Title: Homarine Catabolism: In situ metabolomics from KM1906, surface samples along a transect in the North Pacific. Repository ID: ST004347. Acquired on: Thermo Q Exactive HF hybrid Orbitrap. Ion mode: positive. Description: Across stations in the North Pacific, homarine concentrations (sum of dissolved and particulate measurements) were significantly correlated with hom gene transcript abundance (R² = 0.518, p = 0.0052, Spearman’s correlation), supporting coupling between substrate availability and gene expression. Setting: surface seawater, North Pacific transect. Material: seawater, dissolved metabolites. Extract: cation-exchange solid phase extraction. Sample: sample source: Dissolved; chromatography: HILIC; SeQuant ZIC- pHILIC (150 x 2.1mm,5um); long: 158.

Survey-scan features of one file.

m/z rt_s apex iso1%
177.112 102 2.5e4 -
268.212 102 2.3e4 -
142.004 102 2.1e4 -
60.058 102 2.0e4 -
143.107 102 1.8e4 -
255.159 103 6.4e4 -
237.091 103 5.6e4 -
255.102 103 4.4e4 -
83.086 103 4.4e4 -
344.159 103 4.2e4 -
97.065 103 4.0e4 -
148.097 103 3.8e4 -
291.137 103 3.8e4 -
326.181 103 3.0e4 -
197.154 103 2.8e4 -
151.097 103 2.7e4 -
282.155 103 2.7e4 -
246.080 103 2.2e4 -
332.280 103 1.8e4 -
169.123 104 6.2e4 -
208.155 104 5.7e4 -
300.160 104 5.4e4 -
204.102 104 4.4e4 -
123.117 104 4.4e4 -
151.112 104 3.9e4 -
186.149 104 3.7e4 -
188.107 104 3.4e4 -
178.123 104 3.3e4 -
316.165 104 2.9e4 -
474.894 104 2.8e4 -
198.128 104 2.6e4 -
172.170 104 2.3e4 -
361.164 104 2.2e4 -
208.181 104 2.1e4 -
133.101 104 2.0e4 -
65.027 104 1.9e4 -
290.233 104 1.8e4 -
326.197 104 1.8e4 -
358.234 104 1.8e4 -
135.081 104 1.6e4 -
252.067 105 7.3e4 -
191.128 105 7.0e4 -
407.228 105 3.1e4 -
314.043 105 2.8e4 -
227.164 105 2.8e4 -
197.118 105 2.7e4 -
216.123 105 2.4e4 -
215.164 105 2.4e4 -
298.154 105 2.4e4 -
113.060 105 2.2e4 -
260.222 105 2.1e4 -
303.174 105 2.0e4 -
411.056 105 1.9e4 -
131.107 105 1.7e4 -
179.107 105 1.7e4 -
155.107 106 5.6e4 -
247.111 106 4.1e4 -
273.017 106 4.1e4 -
115.076 106 4.1e4 -
232.191 106 3.8e4 -
225.135 106 2.9e4 -
166.144 106 2.8e4 -
136.112 106 2.6e4 -
165.091 106 2.4e4 -
82.066 106 2.1e4 -
260.186 106 1.9e4 -
186.113 106 1.9e4 -
246.243 106 1.7e4 -
141.114 106 7.5e4 -
109.102 106 6.3e4 -
130.123 106 3.3e4 -
268.155 106 2.7e4 -
127.112 106 2.2e4 -
226.144 106 2.0e4 -
113.079 106 2.0e4 -
135.097 107 5.4e4 -
218.139 107 4.2e4 -
237.170 107 3.5e4 -
146.118 107 3.1e4 -
243.207 107 2.8e4 -
227.639 107 2.6e4 -
172.146 107 2.4e4 -
147.081 107 2.3e4 -
262.238 107 1.8e4 -
154.123 108 3.8e4 -
396.917 108 3.3e4 -
199.049 108 3.3e4 -
237.197 108 3.3e4 -
331.215 108 3.2e4 -
149.096 108 3.2e4 -
287.162 108 3.1e4 -
318.239 108 3.0e4 -
241.228 108 3.0e4 -
304.248 108 2.5e4 -
251.128 108 2.4e4 -
137.096 108 2.3e4 -
316.285 108 2.1e4 -
145.134 108 2.1e4 -
232.155 108 2.0e4 -
263.042 108 1.5e4 -
